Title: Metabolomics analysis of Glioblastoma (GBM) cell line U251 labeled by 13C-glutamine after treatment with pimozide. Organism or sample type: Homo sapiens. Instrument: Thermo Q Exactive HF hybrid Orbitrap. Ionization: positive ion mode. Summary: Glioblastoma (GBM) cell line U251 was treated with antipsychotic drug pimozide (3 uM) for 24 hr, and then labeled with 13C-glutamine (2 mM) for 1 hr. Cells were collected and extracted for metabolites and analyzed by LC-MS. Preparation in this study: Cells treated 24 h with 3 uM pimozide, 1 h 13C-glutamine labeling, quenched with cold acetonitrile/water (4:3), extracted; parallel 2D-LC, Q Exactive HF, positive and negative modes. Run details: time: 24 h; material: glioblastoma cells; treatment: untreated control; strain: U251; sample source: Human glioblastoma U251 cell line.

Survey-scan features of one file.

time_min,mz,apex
6.60,412.620,4.5e5
6.60,817.710,3.9e5
6.60,819.708,3.7e5
6.60,815.712,3.0e5
6.60,124.922,2.8e5
6.60,408.625,2.6e5
6.60,220.036,2.5e5
6.60,821.705,2.5e5
6.60,414.617,2.4e5
6.60,137.079,2.4e5
6.60,606.379,2.4e5
6.60,838.636,2.0e5
6.60,774.851,1.4e5
6.60,338.687,1.0e6
6.60,133.059,7.2e5
6.60,410.622,5.0e5
6.60,781.842,4.0e5
6.60,331.925,3.5e5
6.60,381.905,2.7e5
6.60,484.555,2.5e5
6.60,488.550,1.8e5
6.60,616.843,1.7e5
6.60,379.908,3.2e5
6.60,595.915,3.0e5
6.60,604.383,2.7e5
6.60,615.843,2.0e5
6.60,596.914,2.0e5
6.60,603.385,1.9e5
6.60,614.846,1.8e5
6.60,783.839,1.5e5
6.60,339.043,1.5e5
6.60,394.648,1.4e5
6.60,123.044,1.0e6
6.60,123.074,4.9e5
6.60,594.917,2.9e5
6.60,593.918,2.9e5
6.60,91.966,2.2e5
6.60,318.718,2.1e5
6.60,396.646,1.4e5
6.60,383.902,1.4e5
6.61,771.856,6.5e5
6.61,760.912,5.7e5
6.61,119.049,5.3e5
6.61,147.044,4.8e5
6.61,320.715,3.4e5
6.61,246.783,2.6e5
6.61,172.851,2.5e5
6.61,762.909,1.7e5
6.61,106.086,3.3e5
6.61,583.453,2.4e5
6.61,584.451,2.3e5
6.61,582.454,2.3e5
6.61,322.713,2.1e5
6.61,592.920,2.1e5
6.61,586.449,1.4e5
6.61,358.978,4.9e5
6.61,585.450,2.1e5
6.61,244.786,2.1e5
6.61,573.987,2.0e5
6.61,572.988,1.9e5
6.61,744.459,1.6e5
6.61,571.989,1.5e5
6.61,464.985,1.4e5
6.61,98.919,8.1e5
6.61,739.984,7.0e5
6.61,360.976,4.3e5
6.61,103.050,3.6e5
6.61,728.002,3.6e5
6.61,170.854,3.5e5
6.61,356.981,2.2e5
6.61,741.982,2.0e5
6.61,466.982,1.8e5
6.61,362.973,1.8e5
6.61,759.871,1.7e5
6.61,575.985,1.6e5
6.61,519.987,1.4e5
6.61,166.107,1.4e5
6.62,738.944,3.3e5
6.62,740.944,2.6e5
6.62,742.942,1.7e5
6.62,413.979,1.7e5
6.62,574.986,1.5e5
6.62,411.982,1.4e5
6.62,736.946,2.3e5
6.62,563.521,2.1e5
6.62,562.523,1.9e5
6.62,724.526,1.6e5
6.62,564.521,1.6e5
6.62,203.223,3.6e5
6.62,714.064,2.6e5
6.63,605.062,2.4e5
6.63,442.058,2.3e5
6.63,553.058,2.2e5
6.63,551.061,1.9e5
6.63,446.052,7.8e5
6.63,336.052,6.1e5
6.63,499.056,4.6e5
6.63,660.062,3.3e5
6.63,658.064,3.0e5
6.63,554.055,2.1e5
6.63,656.067,1.8e5
6.63,450.047,1.7e5
6.63,719.055,1.1e6
6.63,716.015,1.1e6
6.63,720.014,1.0e6
6.63,340.046,9.9e5
6.63,722.012,6.7e5
6.63,707.072,6.4e5
6.63,444.055,6.1e5
6.63,343.004,4.5e5
6.63,345.001,3.9e5
6.63,177.043,3.9e5
6.63,342.043,3.8e5
6.63,179.040,3.8e5
6.63,497.059,3.7e5
6.63,721.051,3.6e5
6.63,285.046,3.4e5
6.63,724.010,2.8e5
6.63,391.052,2.7e5
6.63,393.049,2.7e5
6.63,341.007,2.5e5
6.63,552.060,2.4e5
6.63,287.043,2.3e5
6.63,283.049,2.3e5
6.63,662.059,2.2e5
6.63,290.002,1.8e5
6.63,138.906,1.8e5
6.63,503.050,1.6e5
6.63,395.046,1.5e5
6.64,714.021,4.3e5
6.64,722.973,2.1e5
6.64,346.998,1.9e5
6.64,504.012,1.8e5
6.64,724.968,1.8e5
6.64,720.977,1.6e5
6.64,82.945,8.3e5
6.64,306.076,1.4e5
6.65,232.987,1.4e5
6.65,269.976,1.5e5
6.65,98.984,5.7e5
6.65,134.044,5.1e5
6.65,180.086,4.6e5
6.65,158.044,4.4e5
6.65,130.050,4.1e5
6.65,172.037,3.5e5
6.65,184.073,3.4e5
6.65,91.054,3.2e5
6.65,95.049,2.4e5
6.65,191.164,1.4e5
6.65,203.052,1.1e6
6.65,282.279,5.8e5
6.65,208.081,3.8e5
6.65,204.063,3.1e5
6.65,220.037,3.0e5
6.65,115.075,2.9e5
6.65,99.044,2.8e5
6.65,101.059,2.5e5
6.65,135.066,2.2e5
6.65,113.059,1.8e5
6.65,149.023,1.8e5
6.65,414.233,1.6e5
6.65,144.065,1.6e5
6.65,277.089,1.6e5
6.65,376.341,1.5e5
6.66,198.037,6.2e5
6.66,97.065,5.2e5
6.66,219.026,4.9e5
6.66,185.014,3.5e5
6.66,278.159,3.5e5
6.66,352.196,2.7e5
6.66,340.196,2.2e5
6.66,153.091,1.9e5
6.66,139.075,1.8e5
6.66,171.101,1.8e5
6.66,137.096,1.5e5
6.66,410.237,1.4e5
6.66,216.030,1.4e5
6.66,131.070,1.4e5
6.66,188.103,8.7e5
6.66,123.080,7.3e5
6.66,192.116,5.4e5
6.66,169.086,4.5e5
6.66,176.093,4.4e5
6.66,280.263,3.5e5
6.66,336.201,3.5e5
6.66,111.080,3.3e5
6.66,262.128,3.1e5
6.66,204.123,3.1e5
6.66,296.258,2.8e5
6.66,262.164,2.3e5
6.66,290.159,2.1e5
6.66,292.175,2.1e5
6.66,95.085,2.1e5
6.66,170.117,2.0e5
6.66,141.091,2.0e5
6.66,109.101,1.9e5
6.66,109.065,1.8e5
6.66,324.201,1.7e5
6.66,318.190,1.7e5
6.66,334.185,1.7e5
6.66,227.127,1.7e5
6.66,306.190,1.7e5
6.66,70.065,1.6e5
6.66,161.092,1.6e5
6.66,354.212,1.6e5
6.66,280.175,1.5e5
6.66,157.085,1.4e5
6.66,192.032,8.6e5
6.66,121.087,8.3e5
6.66,123.055,7.5e5
6.66,128.070,6.4e5
6.66,322.185,4.4e5
6.66,114.091,3.6e5
6.66,146.027,3.4e5
6.66,144.102,3.1e5
6.66,183.101,2.9e5
6.66,172.133,2.8e5
6.66,156.102,2.1e5
6.66,222.112,1.9e5
6.66,188.128,1.8e5
6.66,204.086,1.7e5
6.66,246.090,1.7e5
6.66,171.076,1.6e5
6.66,260.148,1.4e5
6.66,459.186,4.7e5
6.66,380.227,1.7e5
6.66,132.077,1.6e5
6.66,61.040,1.5e5
6.66,304.175,1.5e5
6.66,152.070,3.3e5
6.66,460.192,3.1e5
6.66,435.161,2.9e5
6.66,321.191,2.2e5
6.66,271.075,2.0e5
6.66,76.021,1.9e5
6.66,431.163,1.8e5
6.66,279.158,1.8e5
6.66,447.161,1.7e5
6.66,151.053,1.4e5
6.66,493.201,1.4e5
6.67,104.107,5.6e5
6.67,131.081,2.7e5
6.67,161.596,2.5e5
6.67,161.099,1.7e5
6.67,129.066,5.3e5
6.67,102.127,2.6e5
6.67,125.071,1.8e5
6.67,104.070,1.5e5
6.68,160.598,7.6e5
6.68,176.992,2.7e5
6.68,320.188,9.9e5
6.68,136.062,5.4e5
6.68,361.125,6.4e5
6.68,301.104,4.3e5
6.68,373.125,3.4e5
6.68,419.164,3.1e5
6.68,156.138,3.1e5
6.68,375.141,2.5e5
6.68,165.991,1.8e5
6.68,475.190,1.5e5
6.68,357.130,3.6e5
6.69,287.089,1.0e6
6.69,224.128,4.2e5
6.69,74.096,2.4e5
6.69,313.105,2.2e5
6.69,359.146,1.7e5
6.69,299.088,5.6e5
6.69,210.110,1.6e5
6.69,122.081,7.2e5
6.69,311.089,1.7e5
6.70,282.048,4.7e5
6.70,69.045,3.2e5
6.70,271.094,1.7e5
6.70,297.130,1.6e5
6.70,329.156,5.8e5
6.70,269.136,3.1e5
6.70,283.114,2.6e5
6.70,341.156,2.3e5
6.70,253.104,2.2e5
6.70,225.052,2.2e5
6.70,313.161,1.9e5
6.70,213.052,1.9e5
6.70,403.195,1.8e5
6.70,343.171,1.5e5
6.70,357.151,1.5e5
6.70,139.049,1.4e5
6.70,271.115,6.7e5
6.70,285.130,3.4e5
6.70,345.151,3.4e5
6.70,311.146,3.1e5
6.70,211.094,2.6e5
6.70,267.120,2.5e5
6.70,385.183,2.4e5
6.70,255.120,1.8e5
6.71,266.074,9.3e5
6.73,209.078,1.7e5
6.74,197.078,4.0e5
6.75,163.042,3.9e5
6.75,173.078,2.9e5
6.75,261.019,1.8e5
6.75,327.141,2.2e5
6.75,233.063,1.5e5
6.76,171.076,4.6e5
6.76,283.000,1.5e5
6.76,156.102,2.1e5
6.76,258.662,4.8e5
6.76,155.974,3.0e5
6.76,385.128,2.4e5
6.77,203.052,3.5e5
6.77,369.187,1.7e5
6.78,250.081,7.5e5
6.79,598.838,2.2e5
6.79,140.068,2.1e5
6.79,364.701,1.9e5
6.79,598.587,1.7e5
6.79,797.778,1.4e5
6.79,335.094,2.4e5
6.79,330.139,1.7e5
6.80,144.982,1.6e5
6.80,371.112,2.0e5
6.81,114.066,1.1e6
6.81,100.075,2.8e5
6.81,61.028,7.4e5
6.81,101.059,4.3e5
6.81,120.102,2.7e5
6.82,284.157,1.6e5
6.82,345.130,6.7e5
6.82,343.114,3.4e5
6.82,401.155,3.3e5
6.82,283.094,3.1e5
6.82,327.120,3.1e5
6.82,419.166,2.0e5
6.82,375.141,2.0e5
6.82,417.151,1.7e5
6.82,339.119,1.5e5
6.82,475.192,1.5e5
6.82,351.068,1.5e5
6.82,413.155,1.4e5
6.82,266.055,4.1e5
6.82,132.065,3.6e5
6.82,385.160,1.4e5
6.82,269.078,1.9e5
6.83,152.022,4.0e5
6.83,156.042,2.2e5
6.83,230.938,3.5e5
6.83,216.922,2.0e5
6.83,178.992,1.7e5
6.83,244.953,1.6e5
6.83,180.105,6.6e5
6.83,360.750,3.5e5
6.83,246.912,3.4e5
6.83,232.896,1.9e5
6.83,98.919,1.8e5
6.83,262.885,1.6e5
6.83,260.927,1.4e5
6.84,309.137,9.8e5
6.84,112.895,5.3e5
6.84,96.922,4.7e5
6.84,60.057,4.0e5
6.84,114.893,2.1e5
6.84,207.988,1.8e5
6.84,190.130,1.5e5
6.84,156.076,1.0e6
6.84,179.035,5.3e5
6.84,454.852,3.6e5
6.84,522.840,3.1e5
6.84,181.033,2.7e5
6.84,440.837,2.6e5
6.84,304.902,2.5e5
6.84,372.849,2.1e5
6.84,386.865,2.0e5
6.84,304.862,2.0e5
6.84,468.868,1.9e5
6.84,454.891,1.8e5
6.84,508.824,1.7e5
6.84,188.074,1.7e5
6.84,326.886,1.1e6
6.84,506.866,1.1e6
6.84,302.904,1.1e6
6.84,424.863,1.1e6
6.84,520.882,1.0e6
6.84,312.300,1.0e6
6.84,220.901,9.3e5
6.84,452.895,9.2e5
6.84,300.945,8.3e5
6.84,384.907,6.5e5
6.84,290.887,6.3e5
6.84,206.886,6.2e5
6.84,588.867,5.7e5
6.84,220.941,5.5e5
6.84,192.909,5.5e5
6.84,492.850,5.4e5
6.84,574.852,5.2e5
6.84,534.898,5.1e5
6.84,602.883,4.8e5
6.84,276.871,4.6e5
6.84,342.860,4.4e5
6.84,382.949,3.9e5
6.84,656.849,3.7e5
6.84,642.836,3.5e5
